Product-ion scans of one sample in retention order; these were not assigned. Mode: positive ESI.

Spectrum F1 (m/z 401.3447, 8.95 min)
401.3445 (100), 399.3114 (34), 383.3348 (27), 175.1136 (20), 95.0870 (12), 291.2684 (11), 159.1180 (11), 365.3237 (10), 147.1178 (10), 135.1180 (8), 145.1017 (8), 384.3334 (7), 121.1044 (7), 133.1029 (7)

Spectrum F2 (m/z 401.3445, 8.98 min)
399.3110 (100), 401.3448 (92), 383.3353 (27), 159.1183 (23), 384.3365 (15), 95.0868 (15), 147.1180 (14), 381.3558 (14), 175.1145 (14), 291.2730 (14), 145.1034 (13), 173.1349 (13), 109.1002 (12), 105.0706 (11)

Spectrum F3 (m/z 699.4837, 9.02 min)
699.4834 (100), 117.0926 (4), 175.1346 (3), 447.2949 (3), 389.2523 (3), 563.3813 (2), 505.3375 (2), 233.1777 (2), 697.4765 (2), 621.4236 (2), 696.4746 (2), 331.2112 (1), 313.2008 (1), 679.4619 (1)

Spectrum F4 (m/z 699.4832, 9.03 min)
699.4831 (100), 447.3003 (3), 117.0932 (3), 389.2520 (3), 505.3390 (2), 175.1335 (2), 563.3796 (2), 621.4254 (2), 679.4619 (2), 233.1774 (1), 697.4938 (1), 313.1969 (1), 331.2092 (1), 215.1466 (1)

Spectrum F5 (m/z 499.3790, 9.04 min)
499.3801 (100), 497.3602 (11), 459.3278 (2), 193.1236 (1), 191.1073 (1), 95.0884 (1)

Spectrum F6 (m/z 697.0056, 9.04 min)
117.0929 (100), 447.2975 (97), 389.2550 (87), 695.4733 (84), 693.4645 (80), 505.3377 (77), 175.1346 (75), 563.3820 (64), 694.4695 (63), 233.1750 (59), 621.4191 (54), 186.1263 (50), 157.1049 (49), 679.4682 (47)

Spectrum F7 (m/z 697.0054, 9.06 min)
117.0921 (100), 175.1334 (76), 563.3775 (75), 389.2538 (70), 693.4592 (61), 447.2942 (58), 505.3367 (54), 233.1764 (52), 679.4709 (45), 695.4639 (43), 186.1266 (42), 621.4231 (37), 694.4584 (37), 331.2112 (31)

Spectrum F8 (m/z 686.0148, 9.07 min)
117.0921 (100), 447.2962 (73), 175.1340 (66), 389.2538 (60), 115.0764 (57), 505.3365 (51), 563.3816 (46), 621.4191 (39), 233.1748 (35), 679.4678 (35), 313.1984 (34), 331.2086 (26), 157.1229 (23), 390.2588 (19)

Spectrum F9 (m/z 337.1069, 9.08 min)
337.1068 (100), 298.3114 (59), 256.2652 (10), 299.3175 (5), 335.1844 (4)

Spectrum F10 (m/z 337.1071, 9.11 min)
337.1066 (100), 298.3115 (35), 335.1816 (9)

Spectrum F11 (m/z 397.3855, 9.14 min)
147.1178 (100), 397.3870 (70), 161.1325 (58), 175.1497 (45), 109.1025 (45), 135.1181 (44), 176.9681 (31), 119.0862 (27), 81.0704 (23), 107.0861 (23), 149.1338 (23), 133.0999 (21), 243.2100 (18), 148.1224 (17)

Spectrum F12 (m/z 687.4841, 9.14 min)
684.4606 (100), 684.9591 (67), 115.0765 (63), 685.4647 (49), 685.3274 (29), 389.2557 (17), 387.2394 (16), 685.8290 (16), 117.0911 (16), 505.3342 (15), 503.3232 (15), 157.1230 (14), 685.9669 (14), 97.0686 (12)

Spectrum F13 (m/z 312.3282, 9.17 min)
149.0607 (100), 312.3283 (97), 105.0341 (36), 150.0632 (7), 102.0902 (4), 106.0378 (3)

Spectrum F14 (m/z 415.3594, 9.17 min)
415.3606 (100), 397.3499 (23), 175.1133 (13), 95.0866 (10), 379.3365 (10), 159.1170 (8), 107.0886 (7), 145.1018 (7), 147.1162 (6), 123.1181 (5), 135.1140 (5), 398.3537 (4), 213.1655 (4), 109.1028 (4)

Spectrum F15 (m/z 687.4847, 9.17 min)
684.4595 (100), 684.9603 (75), 685.4643 (32), 115.0765 (10), 685.9662 (9), 685.3187 (7), 685.8309 (5), 175.1372 (4), 661.4472 (4), 387.2355 (4), 684.8815 (3), 99.0820 (3), 117.0953 (3), 445.2811 (3)

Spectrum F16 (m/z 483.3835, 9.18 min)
483.3833 (100), 481.3694 (25), 480.5526 (10), 480.3514 (9), 481.5606 (6), 187.0346 (4), 137.0606 (3)

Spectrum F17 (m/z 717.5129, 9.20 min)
117.0920 (100), 447.2958 (75), 175.1334 (67), 505.3371 (65), 389.2531 (55), 563.3813 (52), 621.4230 (40), 233.1763 (36), 157.1224 (32), 331.2109 (30), 679.4630 (29), 715.5349 (27), 186.1259 (26), 157.1071 (20)

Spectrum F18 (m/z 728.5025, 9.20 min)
728.5046 (100), 724.9760 (8), 725.4789 (6), 117.0923 (3), 447.2949 (3), 505.3382 (3), 389.2549 (3), 621.4204 (2), 175.1321 (2), 563.3820 (2), 313.2021 (2), 725.9755 (2), 157.1062 (2), 233.1774 (2)

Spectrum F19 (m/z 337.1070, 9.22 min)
337.1055 (100), 135.1179 (37), 97.1029 (36), 149.1344 (28), 111.0819 (28), 83.0874 (27), 121.1028 (26), 95.0859 (25), 139.1111 (25), 100.0776 (24), 114.0923 (23), 93.0706 (23), 107.0869 (22), 109.1028 (17)

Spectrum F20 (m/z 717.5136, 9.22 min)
175.1344 (100), 117.0917 (91), 447.2951 (75), 389.2539 (71), 505.3368 (65), 563.3801 (52), 233.1767 (45), 621.4224 (42), 679.4643 (36), 157.1046 (34), 157.1232 (33), 115.0772 (28), 331.2126 (26), 186.1246 (24)

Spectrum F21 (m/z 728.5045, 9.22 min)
728.5046 (100), 447.2962 (3), 725.4809 (3), 389.2532 (3), 724.9736 (3), 175.1345 (2), 117.0921 (2), 563.3811 (2), 505.3368 (2), 621.4203 (2), 679.4691 (2), 186.1253 (2), 157.1046 (1), 233.1769 (1)

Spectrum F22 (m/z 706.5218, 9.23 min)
365.1376 (100), 117.0922 (58), 108.0873 (44), 175.1340 (44), 702.9586 (36), 703.4583 (32), 157.1233 (30), 87.0459 (29), 115.0767 (27), 99.0810 (20), 233.1753 (19), 137.1073 (18), 366.1414 (16), 703.5391 (14)

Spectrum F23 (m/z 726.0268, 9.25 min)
723.3995 (100), 724.4747 (79), 723.4853 (44), 724.4021 (43), 117.0918 (42), 389.2548 (36), 175.1339 (35), 447.2937 (34), 505.3393 (31), 563.3774 (30), 621.4212 (28), 233.1752 (24), 186.1255 (19), 157.1227 (18)

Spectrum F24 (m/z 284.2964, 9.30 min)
284.2971 (100), 266.2862 (23), 238.8783 (15), 228.8959 (11), 210.8836 (10), 233.8976 (8), 256.8912 (7), 84.0840 (7), 97.1039 (6), 83.0872 (5), 230.8937 (5), 133.9754 (5), 174.9887 (5)

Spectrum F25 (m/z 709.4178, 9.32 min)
709.4176 (100), 707.4033 (36), 365.1382 (22), 653.3560 (10), 366.1426 (6), 579.2785 (4), 706.9762 (4), 651.3351 (3), 706.4752 (3), 707.4860 (3), 654.3590 (3), 117.0931 (3), 115.0764 (2), 175.1335 (2)

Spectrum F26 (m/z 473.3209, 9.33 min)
361.1944 (100), 305.1324 (50), 362.1982 (27), 417.2579 (21), 249.0684 (18), 306.1356 (15), 418.2610 (8), 473.3231 (7), 147.1173 (4), 471.3441 (4), 363.2072 (3), 250.0672 (3), 143.1077 (2), 419.2608 (2)

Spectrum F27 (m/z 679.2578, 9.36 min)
365.1385 (100), 337.1061 (43), 366.1419 (20), 338.1100 (8), 677.4700 (4), 367.1414 (2), 101.0613 (2), 676.4636 (1), 677.3990 (1), 339.1118 (1)

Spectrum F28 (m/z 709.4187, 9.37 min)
365.1381 (100), 709.4158 (60), 707.4024 (26), 366.1423 (20), 707.4957 (13), 87.0461 (8), 117.0927 (7), 706.4710 (6), 653.3581 (5), 706.9703 (5), 157.1228 (5), 175.1362 (5), 679.4645 (5), 651.3409 (4)

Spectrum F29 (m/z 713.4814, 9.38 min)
713.4822 (100), 710.4249 (5), 690.4815 (4), 117.0918 (3), 87.0449 (3), 115.0773 (3), 505.3378 (3), 711.5303 (2), 711.4240 (2), 157.1238 (2), 679.4631 (2), 99.0812 (2), 203.1285 (2), 447.2981 (2)

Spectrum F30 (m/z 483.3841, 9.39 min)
483.3827 (100), 481.3809 (11), 480.5503 (9), 481.5549 (7), 481.2913 (5), 163.0750 (4)

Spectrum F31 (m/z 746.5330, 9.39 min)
117.0922 (100), 175.1340 (92), 447.2957 (88), 389.2521 (64), 505.3382 (59), 563.3799 (53), 233.1765 (43), 679.4639 (39), 621.4201 (37), 157.1232 (33), 331.2128 (31), 737.5076 (27), 186.1258 (25), 157.1068 (23)

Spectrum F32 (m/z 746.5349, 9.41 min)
447.2951 (100), 117.0922 (94), 389.2545 (91), 175.1338 (88), 505.3386 (80), 563.3795 (64), 621.4215 (63), 679.4630 (51), 233.1767 (45), 157.1056 (41), 737.5071 (39), 331.2107 (34), 157.1218 (33), 186.1253 (32)

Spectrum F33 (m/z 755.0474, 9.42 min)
117.0922 (100), 447.2953 (84), 175.1335 (82), 389.2535 (76), 505.3382 (68), 621.4219 (61), 563.3793 (59), 186.1259 (53), 233.1741 (53), 679.4661 (47), 737.5054 (39), 157.1241 (34), 622.4247 (30), 448.3006 (28)

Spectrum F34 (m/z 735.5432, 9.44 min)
108.0875 (100), 117.0920 (95), 175.1340 (93), 233.1754 (50), 99.0823 (48), 157.1229 (46), 115.0769 (44), 137.1080 (36), 87.0458 (36), 554.5223 (25), 166.1291 (22), 291.2189 (14), 309.2300 (14), 282.2812 (14)

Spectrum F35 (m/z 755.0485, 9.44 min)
447.2948 (100), 117.0921 (98), 505.3366 (84), 389.2539 (80), 621.4220 (79), 175.1348 (73), 563.3800 (69), 186.1265 (56), 679.4633 (48), 233.1764 (43), 157.1235 (38), 157.1050 (32), 737.5049 (30), 331.2127 (29)

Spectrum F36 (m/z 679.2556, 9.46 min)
365.1376 (100), 337.1069 (47), 366.1405 (21), 338.1093 (10), 677.4638 (7), 367.1433 (3), 243.1023 (1)

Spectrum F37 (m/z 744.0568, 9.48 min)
117.0923 (100), 175.1340 (92), 563.3813 (77), 447.2957 (74), 389.2534 (73), 505.3365 (71), 115.0767 (63), 679.4631 (54), 621.4221 (54), 737.5027 (41), 157.1225 (37), 233.1756 (37), 157.1050 (35), 331.2108 (33)

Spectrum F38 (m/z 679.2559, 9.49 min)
365.1378 (100), 337.1062 (46), 366.1409 (22), 338.1106 (9), 677.4676 (7), 367.1415 (2), 677.3954 (1), 243.1016 (1)

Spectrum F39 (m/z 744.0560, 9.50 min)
742.5023 (100), 447.2944 (40), 115.0766 (39), 505.3406 (35), 175.1338 (34), 117.0923 (31), 389.2532 (27), 563.3809 (22), 621.4217 (21), 679.4645 (20), 313.1997 (16), 737.5080 (15), 186.1248 (15), 157.1234 (15)

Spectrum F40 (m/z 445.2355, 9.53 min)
443.3376 (100), 445.2352 (36), 389.1744 (15), 315.0968 (11), 259.0374 (6), 179.0664 (4), 333.1068 (4), 343.1711 (4), 390.1782 (4), 177.0286 (3)

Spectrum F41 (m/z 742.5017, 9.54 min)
742.5005 (100), 87.0458 (5), 115.0765 (4), 505.3378 (4), 175.1342 (3), 117.0912 (3), 447.2962 (3), 621.4233 (3), 739.5656 (3), 737.5098 (3), 387.2364 (2), 389.2535 (2), 157.1232 (2), 563.3802 (2)

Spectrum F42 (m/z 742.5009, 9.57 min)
742.5018 (100), 87.0458 (4), 115.0762 (3), 447.2957 (3), 621.4174 (2), 157.1230 (2), 739.5579 (2), 417.2479 (2), 679.4608 (2), 737.5152 (2), 99.0818 (2), 719.5035 (2), 117.0916 (2), 389.2544 (2)

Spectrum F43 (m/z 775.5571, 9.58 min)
447.2959 (100), 117.0919 (96), 175.1338 (93), 505.3388 (79), 621.4241 (67), 563.3806 (67), 389.2536 (63), 233.1760 (46), 679.4594 (42), 157.1042 (36), 115.0762 (34), 737.5077 (31), 331.2085 (27), 506.3456 (27)

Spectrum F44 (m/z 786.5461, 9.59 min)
786.5470 (100), 505.3378 (4), 563.3792 (4), 117.0922 (4), 447.2946 (4), 389.2521 (3), 175.1337 (3), 621.4178 (3), 186.1245 (3), 679.4647 (2), 737.5085 (2), 157.1054 (2), 215.1470 (2), 233.1772 (1)

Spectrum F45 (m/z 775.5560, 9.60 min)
117.0918 (100), 505.3372 (79), 175.1344 (76), 447.2950 (74), 621.4224 (66), 389.2545 (65), 563.3788 (63), 233.1761 (48), 679.4648 (46), 157.1229 (41), 737.5063 (41), 186.1248 (33), 157.1040 (32), 115.0760 (28)

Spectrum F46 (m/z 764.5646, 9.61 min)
117.0916 (100), 108.0874 (89), 175.1338 (89), 157.1229 (54), 233.1747 (42), 87.0459 (40), 115.0771 (39), 137.1075 (35), 99.0814 (35), 166.1298 (18), 291.2205 (14), 176.1383 (13), 367.2739 (12), 762.5507 (10)

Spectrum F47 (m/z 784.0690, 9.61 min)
563.3795 (100), 447.2935 (97), 117.0914 (97), 505.3355 (96), 621.4231 (80), 175.1338 (76), 389.2521 (75), 186.1259 (67), 679.4644 (62), 157.1046 (58), 233.1750 (56), 157.1225 (55), 737.5081 (49), 448.2962 (41)

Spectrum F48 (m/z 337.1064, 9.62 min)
337.1068 (100), 335.1876 (5)

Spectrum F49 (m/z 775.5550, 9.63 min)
117.0918 (100), 447.2958 (93), 389.2523 (89), 175.1340 (87), 505.3379 (85), 563.3815 (79), 621.4217 (59), 233.1764 (51), 679.4628 (48), 186.1248 (48), 157.1225 (39), 737.5059 (38), 157.1049 (36), 115.0769 (33)

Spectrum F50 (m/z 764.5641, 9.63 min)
117.0918 (100), 108.0871 (73), 175.1339 (62), 115.0761 (40), 157.1235 (37), 87.0456 (36), 99.0818 (36), 137.1078 (36), 233.1755 (35), 367.2722 (10), 166.1300 (9), 291.2174 (8), 118.0962 (8), 425.3121 (7)

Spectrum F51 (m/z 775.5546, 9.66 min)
117.0922 (100), 175.1341 (95), 447.2950 (89), 505.3381 (88), 563.3807 (73), 389.2520 (73), 621.4221 (68), 679.4650 (62), 115.0765 (55), 233.1759 (51), 737.5060 (42), 186.1252 (42), 157.1229 (39), 157.1044 (39)

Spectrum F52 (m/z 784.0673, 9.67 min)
447.2937 (100), 117.0921 (100), 505.3379 (95), 563.3792 (86), 621.4224 (85), 389.2534 (78), 175.1340 (76), 737.5087 (63), 679.4641 (60), 157.1042 (53), 186.1256 (47), 157.1223 (44), 233.1762 (37), 215.1472 (33)

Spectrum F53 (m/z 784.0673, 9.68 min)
563.3795 (100), 117.0918 (99), 389.2528 (86), 447.2935 (85), 505.3350 (81), 175.1343 (80), 621.4207 (80), 679.4635 (72), 233.1757 (62), 186.1254 (51), 157.1041 (47), 737.5052 (46), 115.0767 (42), 215.1483 (35)

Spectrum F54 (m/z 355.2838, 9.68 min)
355.2839 (100), 353.2625 (5)

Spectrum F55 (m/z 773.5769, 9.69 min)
771.5225 (100), 772.0219 (90), 447.2945 (60), 117.0921 (57), 505.3383 (49), 389.2533 (43), 175.1344 (43), 621.4224 (37), 563.3778 (35), 115.0760 (32), 679.4628 (28), 233.1753 (27), 737.5063 (24), 157.1040 (23)

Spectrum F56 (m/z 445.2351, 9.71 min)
443.3370 (100), 445.2341 (32), 389.1721 (15), 315.0981 (15), 179.0701 (11), 333.1073 (8), 259.0367 (7), 135.1172 (6), 390.1775 (5), 443.2680 (4), 123.1170 (4), 177.0286 (3)

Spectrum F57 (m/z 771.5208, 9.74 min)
771.5226 (100), 87.0461 (7), 117.0921 (5), 621.4224 (5), 389.2543 (4), 505.3387 (4), 447.2970 (4), 115.0760 (4), 563.3795 (4), 737.5046 (3), 175.1345 (3), 679.4645 (3), 233.1760 (3), 99.0806 (3)

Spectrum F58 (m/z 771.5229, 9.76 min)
771.5225 (100), 115.0759 (5), 87.0453 (4), 563.3779 (4), 117.0920 (4), 737.5051 (4), 447.2982 (3), 505.3369 (3), 389.2498 (3), 157.1232 (3), 621.4158 (3), 175.1336 (3), 417.2490 (2), 679.4577 (2)

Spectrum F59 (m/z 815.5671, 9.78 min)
815.5672 (100), 563.3817 (5), 389.2542 (4), 505.3380 (4), 679.4636 (4), 447.2958 (4), 175.1334 (4), 117.0915 (4), 186.1254 (4), 621.4223 (4), 157.1234 (3), 737.5082 (3), 157.1048 (2), 795.5473 (2)

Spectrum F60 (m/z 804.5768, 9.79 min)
117.0913 (100), 175.1331 (85), 447.2939 (84), 505.3348 (70), 389.2527 (64), 563.3781 (57), 621.4221 (57), 679.4637 (52), 737.5044 (42), 115.0761 (40), 157.1231 (38), 157.1044 (37), 233.1758 (37), 186.1242 (36)

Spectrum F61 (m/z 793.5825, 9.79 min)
108.0871 (100), 117.0919 (100), 175.1335 (90), 233.1770 (70), 115.0757 (57), 157.1240 (49), 87.0457 (41), 137.1082 (40), 99.0808 (29), 166.1281 (23), 204.1541 (19), 309.2260 (15), 367.2690 (15), 195.1500 (11)

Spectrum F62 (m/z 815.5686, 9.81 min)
815.5671 (100), 505.3371 (5), 117.0924 (4), 447.2951 (4), 679.4655 (4), 563.3824 (4), 389.2520 (4), 621.4219 (3), 186.1248 (3), 175.1333 (3), 737.5106 (3), 795.5491 (2), 157.1036 (2), 233.1760 (2)

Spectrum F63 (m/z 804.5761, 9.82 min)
117.0921 (100), 175.1343 (91), 447.2953 (91), 505.3358 (82), 389.2516 (74), 563.3796 (68), 621.4207 (59), 679.4635 (53), 233.1756 (51), 737.5103 (48), 186.1247 (40), 157.1236 (39), 115.0761 (37), 157.1042 (32)

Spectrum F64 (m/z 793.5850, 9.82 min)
117.0921 (100), 108.0872 (73), 175.1342 (69), 157.1235 (45), 115.0764 (36), 87.0453 (33), 137.1077 (28), 233.1764 (27), 99.0815 (25), 166.1280 (15), 291.2220 (12), 176.1372 (12), 118.0956 (11), 367.2728 (10)

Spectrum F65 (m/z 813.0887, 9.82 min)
447.2952 (100), 563.3806 (85), 621.4238 (83), 505.3391 (82), 175.1335 (72), 117.0920 (63), 679.4631 (62), 389.2533 (60), 233.1761 (55), 186.1256 (50), 737.5093 (41), 157.1223 (38), 795.5489 (37), 157.1056 (34)

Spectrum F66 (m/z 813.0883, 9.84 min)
447.2950 (100), 621.4205 (97), 117.0921 (97), 563.3792 (97), 175.1334 (89), 505.3383 (88), 389.2531 (82), 679.4636 (77), 186.1247 (73), 737.5057 (62), 157.1040 (56), 233.1755 (54), 157.1232 (46), 331.2107 (39)

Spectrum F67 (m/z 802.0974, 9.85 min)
117.0920 (100), 447.2942 (99), 505.3365 (94), 175.1338 (86), 563.3784 (70), 389.2530 (69), 621.4207 (65), 679.4623 (64), 800.5419 (64), 115.0759 (56), 737.5029 (54), 233.1747 (48), 157.1232 (46), 795.5508 (38)

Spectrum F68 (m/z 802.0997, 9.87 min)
800.5436 (100), 447.2957 (77), 117.0923 (71), 505.3365 (68), 175.1333 (68), 389.2532 (57), 563.3806 (54), 621.4200 (49), 115.0770 (49), 679.4630 (47), 233.1753 (39), 157.1226 (36), 737.5070 (34), 795.5464 (31)

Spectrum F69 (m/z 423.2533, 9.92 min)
180.9907 (100), 152.9960 (49), 162.9808 (32), 199.0009 (13), 134.9855 (10), 237.0544 (9), 421.2343 (7), 203.1768 (4), 149.1314 (4)

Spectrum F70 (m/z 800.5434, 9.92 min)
800.5442 (100), 447.2944 (11), 175.1338 (11), 563.3790 (10), 117.0907 (9), 505.3360 (9), 679.4634 (8), 621.4177 (8), 737.5089 (8), 115.0762 (8), 157.1234 (6), 795.5436 (6), 87.0454 (6), 389.2508 (6)

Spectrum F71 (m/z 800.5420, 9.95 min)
800.5421 (100), 117.0912 (12), 175.1335 (8), 87.0455 (8), 447.2961 (7), 505.3373 (7), 233.1736 (7), 679.4663 (7), 621.4222 (6), 186.1238 (5), 737.4999 (5), 157.1239 (5), 563.3766 (5), 115.0772 (5)

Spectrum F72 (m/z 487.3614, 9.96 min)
487.3615 (100), 485.3607 (11), 201.0881 (4)

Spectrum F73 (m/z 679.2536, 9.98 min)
365.1375 (100), 337.1065 (46), 366.1408 (24), 338.1070 (11), 367.1394 (2), 677.4671 (1), 676.4460 (1)

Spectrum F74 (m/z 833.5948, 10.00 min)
117.0918 (100), 447.2943 (61), 175.1338 (57), 621.4199 (51), 563.3797 (51), 389.2509 (50), 505.3389 (44), 679.4611 (43), 233.1751 (39), 737.5074 (39), 186.1250 (35), 157.1223 (34), 115.0755 (31), 795.5456 (27)

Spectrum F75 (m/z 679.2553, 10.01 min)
365.1375 (100), 337.1063 (51), 366.1416 (23), 338.1101 (11), 367.1457 (3), 677.4521 (2), 339.1104 (1)

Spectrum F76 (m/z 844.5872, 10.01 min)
844.5874 (100), 679.4623 (5), 505.3372 (5), 563.3790 (5), 621.4208 (5), 186.1247 (4), 447.2935 (4), 737.5047 (4), 117.0917 (4), 389.2538 (4), 175.1335 (3), 157.1240 (3), 157.1039 (3), 233.1756 (3)

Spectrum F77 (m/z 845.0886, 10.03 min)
845.0894 (100), 843.5804 (9), 505.3366 (6), 447.2935 (6), 563.3793 (5), 621.4199 (5), 737.5095 (4), 389.2507 (4), 117.0914 (4), 679.4634 (3), 795.5432 (3), 186.1250 (3), 175.1328 (3), 233.1758 (3)

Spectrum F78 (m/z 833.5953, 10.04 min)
117.0918 (100), 175.1346 (82), 447.2938 (68), 505.3379 (61), 621.4193 (59), 389.2521 (56), 563.3791 (52), 679.4649 (52), 233.1757 (50), 157.1228 (45), 737.5056 (43), 795.5485 (37), 186.1249 (37), 115.0771 (36)

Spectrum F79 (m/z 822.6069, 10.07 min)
117.0914 (100), 108.0870 (95), 175.1337 (86), 157.1230 (64), 233.1761 (50), 115.0762 (49), 87.0456 (36), 137.1072 (34), 99.0812 (27), 367.2694 (16), 166.1279 (16), 291.2173 (15), 204.1553 (11), 176.1382 (11)

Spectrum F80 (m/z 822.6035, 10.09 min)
175.1335 (100), 117.0916 (96), 108.0865 (88), 157.1231 (58), 233.1759 (57), 115.0764 (55), 87.0461 (50), 99.0816 (50), 137.1085 (40), 166.1265 (23), 417.2471 (19), 291.2181 (16), 367.2693 (15), 475.2878 (13)

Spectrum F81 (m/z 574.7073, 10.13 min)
571.3918 (100), 282.2770 (91), 337.1066 (71), 249.0629 (63), 264.2711 (61), 554.5187 (58), 209.0330 (54), 571.7227 (53), 261.1111 (52), 174.0726 (52), 365.1387 (50), 505.3318 (48), 572.0519 (43), 300.2917 (41)

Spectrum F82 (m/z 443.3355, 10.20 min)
443.3360 (100), 315.0971 (9), 389.1734 (7), 259.0345 (6), 333.1111 (5), 179.0658 (4), 441.3153 (4), 177.0317 (3), 135.1199 (2), 277.0449 (2)

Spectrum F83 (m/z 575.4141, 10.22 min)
575.4166 (100), 447.2916 (26), 117.0914 (26), 108.0868 (24), 175.1339 (22), 87.0454 (18), 389.2516 (16), 505.3348 (15), 157.1240 (15), 115.0749 (15), 137.1066 (14), 563.3802 (13), 99.0797 (10), 233.1741 (9)

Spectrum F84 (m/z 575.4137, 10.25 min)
575.4161 (100), 117.0919 (42), 108.0875 (40), 175.1333 (32), 157.1229 (30), 447.2951 (27), 99.0810 (26), 505.3360 (23), 115.0756 (23), 389.2527 (22), 87.0462 (19), 563.3817 (17), 137.1074 (17), 233.1759 (12)

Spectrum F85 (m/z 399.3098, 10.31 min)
396.4213 (100), 399.3102 (87), 397.4241 (62), 397.3473 (13), 172.1702 (11), 228.2329 (9), 200.2015 (8), 256.2662 (6), 175.1101 (3), 161.1004 (3), 88.0782 (3), 163.1104 (2), 177.1646 (2), 97.1011 (2)

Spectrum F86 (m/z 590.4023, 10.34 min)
590.4056 (100), 333.2057 (23), 117.0919 (11), 203.0953 (10), 249.0627 (8), 174.0730 (7), 175.0723 (7), 204.0921 (6), 334.2063 (6), 261.1354 (6), 232.1135 (5), 563.3825 (5), 233.1120 (5), 447.2895 (5)

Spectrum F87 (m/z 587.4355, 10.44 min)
117.0914 (100), 175.1333 (46), 333.2033 (43), 87.0454 (40), 558.0199 (39), 99.0809 (33), 115.0767 (31), 157.1230 (30), 108.0853 (20), 233.1732 (19), 101.0953 (15), 118.0949 (11), 97.0663 (9), 116.0810 (8)

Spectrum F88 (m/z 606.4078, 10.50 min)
174.0727 (100), 232.1140 (93), 203.0943 (83), 261.1353 (63), 249.0625 (58), 155.0800 (58), 204.0918 (44), 233.1129 (42), 175.0724 (40), 290.1557 (28), 319.1869 (27), 481.2289 (20), 541.2689 (20), 328.1815 (19)

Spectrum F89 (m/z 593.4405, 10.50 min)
117.0918 (100), 108.0865 (95), 175.1333 (70), 87.0445 (63), 157.1218 (56), 99.0810 (55), 389.2509 (55), 447.2947 (50), 505.3370 (50), 115.0756 (45), 233.1758 (37), 563.3848 (35), 137.1083 (30), 186.1255 (28)

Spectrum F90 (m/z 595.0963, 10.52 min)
108.0873 (100), 117.0922 (71), 175.1323 (60), 87.0458 (57), 157.1220 (52), 99.0815 (50), 389.2524 (43), 137.1089 (41), 447.2926 (39), 233.1766 (35), 505.3327 (35), 115.0766 (34), 563.3799 (28), 195.1500 (27)

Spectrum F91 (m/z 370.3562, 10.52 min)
147.1178 (100), 161.1328 (75), 109.1028 (44), 95.0871 (39), 175.1484 (39), 135.1178 (38), 133.1027 (36), 107.0859 (29), 81.0706 (29), 119.0863 (28), 105.0717 (21), 148.1208 (19), 149.1328 (18), 121.1025 (18)

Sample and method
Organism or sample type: Homo sapiens
Instrument: maXis
Preparation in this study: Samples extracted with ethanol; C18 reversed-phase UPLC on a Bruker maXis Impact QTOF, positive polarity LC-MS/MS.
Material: feces
Clinical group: healthy late preterm infant
Method: C18 RP-UPLC maXis Impact positive mode
Repository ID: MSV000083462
